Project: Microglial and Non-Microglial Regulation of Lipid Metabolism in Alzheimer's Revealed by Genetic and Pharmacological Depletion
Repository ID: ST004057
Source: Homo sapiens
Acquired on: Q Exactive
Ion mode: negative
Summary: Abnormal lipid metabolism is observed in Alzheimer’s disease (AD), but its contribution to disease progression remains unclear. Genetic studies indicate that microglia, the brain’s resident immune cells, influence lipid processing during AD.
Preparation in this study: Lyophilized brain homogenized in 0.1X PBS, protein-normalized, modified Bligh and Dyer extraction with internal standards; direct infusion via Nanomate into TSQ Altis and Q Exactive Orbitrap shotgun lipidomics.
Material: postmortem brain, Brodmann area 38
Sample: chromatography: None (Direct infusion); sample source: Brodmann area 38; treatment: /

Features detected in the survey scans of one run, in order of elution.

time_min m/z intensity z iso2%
0.27 834.265 5.4e4 - -
0.27 893.637 5.0e4 - -
0.27 844.529 4.9e4 - -
0.27 592.943 4.7e4 - -
0.28 958.784 9.5e4 - -
0.30 899.557 6.2e4 - -
0.31 759.494 9.2e4 - -
0.31 651.401 5.4e4 - -
0.31 719.481 5.2e4 - -
0.31 949.476 5.1e4 - -
0.31 867.531 4.7e4 - -
0.32 782.491 8.5e4 - -
0.32 872.667 8.0e4 - -
0.32 721.515 8.0e4 - -
0.32 856.501 7.7e4 - -
0.32 906.651 7.0e4 - -
0.32 902.489 6.8e4 - -
0.32 746.527 6.6e4 - -
0.32 576.281 6.3e4 - -
0.32 709.958 6.2e4 - -
0.32 819.577 4.9e4 - -
0.33 698.464 9.0e4 - -
0.33 604.860 6.7e4 - -
0.33 855.586 5.9e4 - -
0.33 607.467 5.8e4 - -
0.34 815.592 8.5e4 - -
0.34 879.492 8.1e4 - -
0.34 799.526 6.9e4 - -
0.34 659.379 6.6e4 - -
0.34 872.630 5.7e4 - -
0.34 799.560 5.7e4 - -
0.35 897.578 5.1e4 - -
0.35 679.500 4.4e4 - -
0.36 915.489 6.3e4 - -
0.37 889.664 4.7e4 - -
0.38 857.460 6.5e4 - -
0.38 603.266 5.2e4 - -
0.38 723.450 4.2e4 - -
0.38 762.558 4.1e4 - -
0.40 634.331 6.2e4 - -
0.40 842.618 5.9e4 - -
0.40 846.651 5.8e4 - -
0.42 917.531 3.7e4 - -
0.43 678.457 8.8e4 - -
0.43 772.981 4.9e4 - -
0.44 580.358 8.1e4 - -
0.45 794.525 7.1e4 - -
0.45 558.278 4.7e4 - -
0.45 943.795 4.0e4 - -
0.45 724.426 3.7e4 - -
0.46 583.467 7.4e4 - -
0.46 772.507 6.7e4 - -
0.46 930.662 6.6e4 - -
0.46 788.296 4.9e4 - -
0.46 896.535 4.6e4 - -
0.46 767.512 4.3e4 - -
0.47 867.505 8.9e4 - -
0.47 622.482 8.6e4 - -
0.47 766.564 7.8e4 - -
0.47 773.487 7.2e4 2 -
0.47 887.471 7.2e4 - -
0.47 864.643 7.0e4 - -
0.47 741.009 7.0e4 - -
0.47 553.181 6.5e4 - -
0.47 843.530 6.3e4 - -
0.47 788.775 5.8e4 - -
0.47 561.483 5.4e4 - -
0.47 834.612 5.1e4 - -
0.49 850.514 9.7e4 - -
0.49 902.489 6.6e4 - -
0.49 859.654 5.5e4 - -
0.49 583.281 5.1e4 - -
0.49 897.540 5.0e4 - -
0.50 723.257 9.2e4 - -
0.50 607.883 7.5e4 - -
0.50 665.509 6.1e4 - -
0.50 559.947 6.1e4 - -
0.50 709.457 6.1e4 - -
0.50 792.381 6.0e4 - -
0.50 576.281 5.8e4 - -
0.50 701.487 5.6e4 - -
0.50 745.551 5.4e4 - -
0.50 569.127 5.1e4 - -
0.50 872.565 5.1e4 - -
0.51 572.476 7.5e4 - -
0.51 773.511 4.8e4 - -
0.52 673.388 4.3e4 - -
0.52 723.510 4.2e4 - -
0.53 797.509 9.1e4 - -
0.53 724.444 5.2e4 - -
0.53 759.973 5.0e4 - -
0.53 819.577 5.0e4 - -
0.54 805.534 7.0e4 - -
0.54 788.299 4.7e4 - -
0.56 601.492 4.2e4 - -
0.56 678.239 4.2e4 - -
0.57 906.651 7.0e4 - -
0.58 699.490 9.0e4 - -
0.58 844.531 6.6e4 - -
0.58 700.981 8.0e4 - -
0.58 709.958 7.7e4 - -
0.58 867.506 7.3e4 - -
0.58 876.579 7.3e4 - -
0.58 879.493 7.0e4 - -
0.58 788.488 6.9e4 - -
0.58 607.467 5.9e4 - -
0.58 619.378 5.6e4 - -
0.58 759.472 5.5e4 - -
0.58 851.519 5.1e4 - -
0.59 815.592 5.8e4 - -
0.60 753.010 5.6e4 - -
0.61 737.437 7.1e4 - -
0.61 602.514 5.8e4 - -
0.61 558.278 5.4e4 - -
0.61 644.834 4.6e4 - -
0.61 679.354 4.3e4 - -
0.61 876.662 4.3e4 - -
0.62 905.510 7.6e4 - -
0.62 646.608 5.3e4 - -
0.64 765.304 5.8e4 - -
0.64 773.989 5.7e4 2 -
0.64 926.924 5.4e4 - -
0.65 629.541 8.5e4 - -
0.65 856.599 6.3e4 - -
0.65 712.434 6.0e4 - -
0.65 597.469 5.7e4 - -
0.65 906.651 4.6e4 - -
0.66 607.883 9.7e4 - -
0.66 766.564 7.3e4 - -
0.66 834.613 5.2e4 - -
0.69 818.498 5.3e4 - -
0.71 618.875 9.1e4 - -
0.71 873.539 7.1e4 - -
0.71 876.580 5.9e4 - -
0.71 804.531 9.4e4 1 -
0.71 700.478 8.9e4 - -
0.71 897.578 7.8e4 - -
0.71 851.519 7.8e4 - -
0.71 849.634 7.2e4 - -
0.71 733.511 6.4e4 - -
0.71 834.261 5.7e4 - -
0.71 825.575 5.1e4 - -
0.72 829.572 9.9e4 - -
0.72 559.467 9.2e4 - -
0.72 565.277 8.9e4 - -
0.72 743.535 7.9e4 - -
0.72 723.490 7.9e4 - -
0.72 898.646 7.9e4 - -
0.72 746.527 7.7e4 - -
0.72 567.530 7.7e4 - -
0.72 861.587 7.5e4 - -
0.72 773.989 6.6e4 - -
0.72 854.490 6.4e4 - -
0.72 727.368 6.3e4 - -
0.72 948.473 5.9e4 - -
0.72 773.510 5.6e4 - -
0.72 893.636 4.1e4 - -
0.73 741.377 9.9e4 - -
0.73 721.515 9.7e4 - -
0.73 799.527 8.0e4 - -
0.74 870.550 1.0e5 - -
0.74 878.620 9.4e4 - -
0.74 772.981 8.3e4 - -
0.74 745.515 7.3e4 - -
0.74 632.324 6.2e4 - -
0.75 572.476 9.5e4 - -
0.75 844.555 8.0e4 - -
0.75 915.488 5.4e4 - -
0.77 792.523 4.8e4 - -
0.78 696.600 9.7e4 - -
0.78 683.495 9.5e4 - -
0.78 868.510 9.2e4 - -
0.78 849.634 8.5e4 - -
0.78 600.488 8.5e4 - -
0.78 629.485 8.2e4 - -
0.78 970.931 7.3e4 - -
0.78 603.266 7.0e4 - -
0.78 757.515 6.8e4 - -
0.78 723.450 6.7e4 - -
0.78 566.518 6.5e4 - -
0.78 709.457 5.1e4 - -
0.78 629.541 8.9e4 - -
0.78 630.535 6.9e4 - -
0.78 859.655 6.5e4 - -
0.78 767.512 5.3e4 - -
0.80 834.782 6.8e4 - -
0.80 553.289 5.9e4 - -
0.80 788.777 5.0e4 - -
0.81 897.578 6.4e4 - -
0.82 842.498 6.6e4 - -
0.83 579.273 9.5e4 - -
0.85 843.509 9.1e4 - -
0.85 759.494 8.7e4 - -
0.85 908.529 7.9e4 - -
0.85 977.779 7.8e4 - -
0.85 864.643 7.0e4 - -
0.85 583.467 6.7e4 - -
0.85 861.587 6.7e4 - -
0.85 561.483 6.6e4 - -
0.85 700.981 6.6e4 - -
